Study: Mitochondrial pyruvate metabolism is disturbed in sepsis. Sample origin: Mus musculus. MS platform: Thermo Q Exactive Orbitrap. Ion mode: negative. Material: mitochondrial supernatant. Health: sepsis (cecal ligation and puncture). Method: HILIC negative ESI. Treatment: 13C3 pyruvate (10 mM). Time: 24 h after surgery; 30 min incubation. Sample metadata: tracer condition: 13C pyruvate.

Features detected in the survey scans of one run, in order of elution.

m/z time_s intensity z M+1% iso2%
290.952 59 3.1e5 - - -
198.931 59 4.1e5 - - -
435.946 59 3.8e5 - - -
399.978 60 3.9e6 1 9 -
398.981 60 2.5e6 - - -
400.976 60 8.8e5 - - -
482.979 60 6.0e5 1 20 -
116.972 60 3.8e5 - - -
466.969 60 3.3e5 - - -
480.984 61 1.8e6 - - -
99.009 61 1.1e6 - - -
276.991 61 3.8e5 - - -
127.001 62 8.7e6 1 3 -
481.982 62 3.7e6 1 10 3
184.136 62 1.6e6 - - -
563.986 62 1.2e6 1 10 -
127.997 62 8.8e5 - - -
645.989 62 8.6e5 1 24 -
562.988 62 8.2e5 - - -
467.967 62 6.9e5 - - -
644.991 62 5.7e5 - - -
236.007 62 4.1e5 - - -
726.993 62 3.8e5 - - -
157.012 62 3.2e5 - - -
296.027 62 3.2e5 - - -
291.006 62 4.1e6 1 8 -
209.004 62 2.0e6 - - -
727.991 62 5.3e5 - - -
633.035 63 4.6e6 1 17 4
373.009 63 3.6e6 1 12 -
537.016 63 1.7e6 1 16 -
879.041 63 7.7e5 1 25 -
809.993 63 3.6e5 1 35 -
551.032 63 7.1e6 1 15 4
715.038 63 3.9e6 1 19 5
455.013 63 2.3e6 1 15 -
797.039 63 1.7e6 1 24 8
619.020 63 1.2e6 1 17 -
701.022 63 1.1e6 - - -
961.042 63 6.0e5 1 28 -
169.048 63 5.6e5 - - -
783.024 63 4.4e5 1 27 -
358.993 63 4.3e5 - - -
440.997 63 4.0e5 - - -
219.991 63 3.3e5 - - -
523.001 64 3.6e5 - - -
183.130 64 3.5e5 - - -
266.139 65 1.4e6 1 10 -
430.145 65 5.2e5 - - -
512.149 65 4.1e5 - - -
348.141 66 6.4e5 - - -
463.011 66 6.2e5 1 18 -
545.015 66 3.7e5 - - -
184.136 66 2.3e6 1 7 -
141.014 66 1.1e6 - - -
140.121 66 3.4e5 - - -
381.007 67 8.6e5 1 14 -
166.072 67 7.8e5 - - -
127.001 68 7.7e6 - - -
161.045 68 3.9e6 - - -
101.024 68 3.1e6 - - -
119.035 68 1.6e6 - - -
99.009 68 1.2e6 - - -
221.957 68 6.2e5 - - -
158.939 69 4.3e6 - - -
299.005 69 1.5e6 1 11 -
237.005 69 7.7e5 - - -
297.025 69 7.4e5 - - -
217.002 70 4.4e6 1 7 -
202.987 70 3.4e5 - - -
115.921 71 9.3e6 - - -
112.986 71 6.6e5 - - -
158.939 71 5.8e6 - - -
317.980 71 3.4e5 - - -
122.025 73 1.7e6 - - -
94.030 73 1.4e6 - - -
141.020 75 3.6e5 - - -
180.088 78 5.7e6 - - -
115.921 79 8.4e6 - - -
159.939 80 9.2e5 - - -
174.934 80 6.9e5 - - -
314.977 80 6.1e5 - - -
147.030 81 3.2e5 - - -
141.020 83 3.2e5 - - -
99.009 84 1.1e6 - - -
291.988 84 4.9e5 - - -
158.939 85 7.5e6 1 2 3
232.975 85 3.4e6 1 6 4
249.977 85 1.7e6 1 7 -
166.087 85 1.7e6 - - -
236.976 85 1.5e6 - - -
177.968 85 1.1e6 - - -
207.967 85 7.9e5 - - -
201.025 85 7.9e5 - - -
156.945 85 3.6e5 - - -
201.957 85 3.0e5 - - -
220.960 85 6.8e5 - - -
353.941 87 4.7e5 - - -
184.136 87 9.4e5 - - -
302.232 87 3.2e5 - - -
233.867 88 3.1e5 - - -
155.002 89 2.2e6 - - -
221.957 89 1.5e6 - - -
174.954 89 4.2e5 - - -
211.929 89 3.3e5 - - -
271.939 90 1.4e6 1 4 -
316.115 90 7.9e5 - - -
214.048 90 7.0e5 - - -
145.062 90 4.9e5 - - -
172.958 90 3.1e5 - - -
186.100 91 5.1e6 1 10 4
232.105 91 1.6e6 1 9 -
328.123 91 6.6e5 - - -
303.037 91 4.0e5 - - -
168.089 91 3.3e5 - - -
246.120 92 4.1e6 1 8 -
124.066 92 1.2e6 - - -
185.094 92 1.1e6 - - -
179.056 92 1.1e6 - - -
222.076 92 1.0e6 - - -
117.049 92 5.7e5 - - -
177.965 92 5.6e5 - - -
167.083 92 5.0e5 - - -
93.050 92 3.3e5 - - -
92.043 92 3.3e5 - - -
249.095 92 3.2e5 - - -
245.114 92 3.2e5 - - -
370.921 92 3.4e5 - - -
99.009 93 9.6e5 - - -
565.136 93 4.3e5 - - -
483.132 94 7.6e6 1 17 3
423.110 94 1.1e6 1 16 -
469.117 94 9.0e5 - - -
540.050 94 5.9e5 - - -
458.046 94 3.7e6 - - -
457.049 94 2.4e6 - - -
517.071 94 1.2e6 1 14 45
398.025 94 7.6e5 - - -
441.124 94 5.5e5 - - -
563.183 94 5.5e5 - - -
397.027 94 3.2e5 - - -
765.226 95 3.8e6 1 31 7
740.141 95 3.3e6 1 34 12
739.143 95 2.0e6 - - -
825.247 95 8.6e5 - - -
432.134 95 8.4e5 - - -
430.127 95 3.4e5 1 33 -
431.023 95 3.1e5 - - -
75.916 95 6.1e6 - - -
445.155 95 1.3e6 1 22 -
431.139 95 1.3e6 - - -
443.139 95 9.0e5 - - -
388.116 96 4.3e6 1 19 -
89.024 96 1.3e6 - - -
89.023 96 7.8e5 - - -
845.275 96 5.7e5 1 38 -
501.054 96 3.3e5 - - -
76.028 96 6.4e6 - - -
76.027 96 3.6e6 - - -
729.229 96 1.8e6 1 28 11
388.108 96 1.6e6 1 13 -
82.586 96 1.3e6 - - -
402.118 96 7.2e5 - - -
82.585 96 6.8e5 - - -
384.113 96 6.1e5 - - -
399.113 96 5.2e5 - - -
92.326 96 3.3e5 - - -
128.587 96 3.2e5 - - -
684.197 97 1.3e6 - - -
418.126 97 9.3e5 1 24 -
76.139 97 9.2e5 - - -
170.809 97 8.0e5 - - -
100.284 97 7.9e5 - - -
445.119 97 5.2e5 - - -
85.279 97 5.0e5 - - -
339.091 97 4.2e5 - - -
113.930 97 3.8e5 - - -
89.024 98 1.3e6 - - -
681.209 98 8.1e5 1 33 -
76.028 98 7.1e6 - - -
179.056 98 1.0e6 - - -
87.009 98 7.9e5 - - -
684.252 98 7.6e5 - - -
463.129 98 4.5e5 - - -
429.161 98 3.9e5 - - -
455.100 98 3.8e5 - - -
417.123 99 5.0e6 - - -
433.119 99 2.9e6 1 18 -
429.124 99 2.1e6 - - -
719.200 99 1.8e6 1 25 29
415.108 99 1.7e6 - - -
341.118 99 1.4e6 - - -
405.106 99 1.3e6 - - -
500.234 99 6.7e5 1 24 -
736.134 99 5.2e5 - - -
401.151 99 4.4e5 - - -
401.154 99 4.1e5 - - -
459.134 99 3.7e5 - - -
161.045 99 2.8e6 - - -
156.012 99 2.4e6 1 6 -
